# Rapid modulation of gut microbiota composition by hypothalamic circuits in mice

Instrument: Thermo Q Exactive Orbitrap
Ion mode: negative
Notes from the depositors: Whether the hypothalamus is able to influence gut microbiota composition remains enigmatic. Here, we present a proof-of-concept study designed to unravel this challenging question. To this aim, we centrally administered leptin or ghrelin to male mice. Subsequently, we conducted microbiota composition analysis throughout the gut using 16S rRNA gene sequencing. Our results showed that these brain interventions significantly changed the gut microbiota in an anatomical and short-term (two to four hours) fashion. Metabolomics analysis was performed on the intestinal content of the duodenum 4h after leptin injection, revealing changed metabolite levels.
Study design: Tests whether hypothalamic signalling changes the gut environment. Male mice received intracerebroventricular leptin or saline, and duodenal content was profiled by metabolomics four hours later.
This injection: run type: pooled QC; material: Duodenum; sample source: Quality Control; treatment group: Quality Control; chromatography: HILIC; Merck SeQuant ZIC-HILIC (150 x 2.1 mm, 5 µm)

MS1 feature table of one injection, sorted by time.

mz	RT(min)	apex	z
86.0001	8.67	4.3e5	-
82.9724	8.67	4.0e5	-
132.9931	8.67	3.8e5	-
293.1505	8.67	3.0e5	-
391.1986	8.67	3.0e5	-
482.2983	8.67	3.0e5	1
190.9294	8.67	2.6e5	-
169.0516	8.67	1.8e5	-
166.9948	8.67	1.7e5	-
605.3303	8.67	1.7e5	-
327.0940	8.67	1.4e5	-
447.2276	8.67	1.1e5	-
502.2672	8.67	9.3e4	-
522.2690	8.67	9.1e4	-
96.0100	8.67	7.0e4	-
138.0321	8.67	5.4e4	-
327.2330	8.67	4.8e4	-
178.9782	8.67	4.8e4	-
96.9611	8.67	4.7e4	-
352.1649	8.72	9.4e5	-
294.6014	8.72	6.4e5	-
368.1774	8.72	5.4e5	-
516.2668	8.72	5.2e5	-
233.0968	8.72	5.0e5	1
354.1618	8.72	3.1e5	-
91.0269	8.72	2.5e5	-
443.2513	8.72	2.1e5	-
481.2430	8.72	1.8e5	-
513.3037	8.72	1.6e5	-
445.2669	8.72	1.6e5	-
496.2732	8.72	1.4e5	-
390.1707	8.72	1.2e5	-
229.1559	8.72	8.7e4	-
140.0365	8.72	3.3e4	-
288.6194	8.78	7.5e5	2
343.1988	8.78	5.2e5	-
755.4344	8.78	2.4e5	-
413.2406	8.78	2.1e5	-
578.2471	8.78	1.9e5	-
124.0164	8.78	1.9e5	-
393.1906	8.83	6.2e5	1
271.0854	8.83	4.4e5	-
289.6169	8.83	5.5e4	-
173.0577	8.83	3.2e4	-
192.0345	8.88	7.1e5	-
227.0778	8.88	4.6e5	-
228.0107	8.88	3.2e5	-
389.1864	8.88	3.1e5	-
429.2357	8.88	2.9e5	-
425.1632	8.88	2.9e5	-
244.0674	8.88	2.8e5	-
472.2773	8.88	2.7e5	-
453.2122	8.88	2.2e5	-
508.2540	8.88	2.1e5	-
304.1337	8.88	1.9e5	-
350.1727	8.88	1.8e5	-
340.1106	8.88	1.8e5	-
174.0467	8.88	1.6e5	-
469.1889	8.88	9.7e4	-
176.0437	8.88	9.3e4	-
112.9890	8.88	6.3e4	-
415.2199	8.94	8.5e5	1
245.0070	8.94	1.8e5	-
66.0098	8.94	1.4e5	-
473.2614	8.94	1.2e5	-
329.1467	8.94	1.2e5	-
273.0202	8.94	9.6e4	-
445.2304	8.94	7.4e4	-
247.0040	8.94	7.0e4	-
187.8617	8.94	5.1e4	-
566.3472	8.99	9.4e5	1
272.1613	8.99	5.4e5	1
467.2278	8.99	4.8e5	-
431.2513	8.99	4.6e5	-
428.2517	8.99	4.3e5	-
207.8374	8.99	1.5e5	-
394.1754	8.99	1.4e5	-
411.1477	8.99	1.4e5	-
375.1710	8.99	1.3e5	-
657.3263	8.99	1.2e5	-
205.8403	8.99	1.2e5	-
242.0786	8.99	1.0e5	-
370.1216	8.99	9.4e4	-
226.0127	8.99	8.5e4	-
461.2077	8.99	8.4e4	-
91.0155	8.99	8.2e4	-
260.0885	8.99	7.8e4	-
122.0260	8.99	6.4e4	-
121.0057	8.99	5.6e4	-
384.1368	9.05	8.2e5	-
301.0962	9.05	6.0e5	-
352.1647	9.05	5.4e5	-
308.1382	9.05	5.3e5	-
379.1758	9.05	4.1e5	1
295.6092	9.05	2.8e5	-
386.1339	9.05	2.7e5	-
464.2282	9.05	2.2e5	-
494.2386	9.05	1.8e5	-
458.2621	9.05	1.8e5	1
310.1351	9.05	1.5e5	-
469.2244	9.05	1.1e5	-
90.9822	9.05	1.1e5	-
381.2144	9.05	1.0e5	-
328.1878	9.05	9.1e4	-
91.0183	9.05	7.3e4	-
190.0187	9.05	6.2e4	-
356.1574	9.05	5.8e4	-
241.0120	9.05	4.9e4	-
90.9859	9.05	4.1e4	-
528.2858	9.10	8.2e5	-
302.1721	9.10	4.9e5	-
338.1489	9.10	4.2e5	-
217.1198	9.10	2.4e5	-
194.0135	9.10	1.8e5	-
371.2303	9.10	1.8e5	-
552.2836	9.10	1.4e5	-
539.3183	9.10	1.4e5	-
340.1460	9.10	1.2e5	-
230.0073	9.10	1.2e5	-
455.1741	9.10	7.6e4	-
218.1038	9.10	6.3e4	-
106.0239	9.10	4.8e4	-
154.0587	9.16	5.3e5	-
133.0183	9.16	3.5e5	-
500.2717	9.16	3.3e5	-
221.9033	9.16	2.7e5	-
174.0417	9.16	2.0e5	-
134.8960	9.16	1.8e5	-
133.0216	9.16	1.5e5	-
284.1616	9.16	1.2e5	-
297.1031	9.16	9.3e4	-
223.9005	9.16	8.5e4	-
136.8929	9.16	6.8e4	-
125.9302	9.16	4.8e4	-
275.0535	9.21	4.3e5	-
459.2461	9.21	1.4e5	-
190.0551	9.21	6.6e4	-
159.8461	9.21	4.6e4	-
316.1879	9.26	7.2e5	1
242.0518	9.26	3.5e5	-
82.9546	9.26	1.6e5	-
214.9502	9.26	1.4e5	-
187.0201	9.26	1.1e5	-
293.0097	9.26	1.1e5	-
125.9476	9.31	8.6e5	-
74.9404	9.31	5.7e5	-
288.9750	9.31	2.9e5	-
517.9892	9.31	2.4e5	-
513.9942	9.31	1.6e5	-
389.2465	9.31	1.3e5	-
519.9866	9.31	1.2e5	-
80.9706	9.31	6.4e4	-
135.0326	9.37	3.8e5	-
127.9446	9.37	3.5e5	-
317.0646	9.37	2.5e5	-
407.9886	9.37	2.4e5	-
515.9914	9.37	2.2e5	-
92.9287	9.37	1.9e5	-
180.0555	9.37	1.7e5	-
144.0789	9.37	1.3e5	-
80.9562	9.37	1.3e5	-
352.9891	9.37	9.9e4	-
166.0650	9.37	6.1e4	-
365.2469	9.37	4.8e4	-
248.9794	9.42	8.9e5	-
301.9824	9.42	7.8e5	-
106.9239	9.42	7.2e5	-
108.9211	9.42	7.0e5	-
303.9796	9.42	6.3e5	-
250.9762	9.42	6.2e5	-
199.9710	9.42	4.4e5	-
460.9919	9.42	4.4e5	-
91.9674	9.42	4.2e5	-
165.0348	9.42	3.1e5	-
110.9182	9.42	2.1e5	-
358.9800	9.42	1.6e5	-
461.9895	9.42	1.4e5	-
125.0021	9.42	1.2e5	-
231.9530	9.42	1.1e5	-
208.9352	9.48	8.8e5	-
80.9658	9.48	8.3e5	-
80.9730	9.48	8.2e5	-
80.9782	9.48	5.2e5	-
210.9321	9.48	3.4e5	-
197.0229	9.48	2.7e5	-
84.9766	9.48	2.0e5	-
153.8697	9.48	1.5e5	-
172.9588	9.48	1.3e5	-
164.0131	9.48	1.2e5	-
155.8668	9.48	1.1e5	-
82.9926	9.48	7.6e4	-
258.1093	9.53	9.5e5	-
291.0663	9.53	7.5e5	-
130.9585	9.53	6.3e5	-
411.1475	9.53	6.1e5	-
373.2094	9.53	6.0e5	-
257.0698	9.53	5.9e5	-
223.0860	9.53	5.8e5	-
409.1859	9.53	5.8e5	1
168.9822	9.53	2.9e5	-
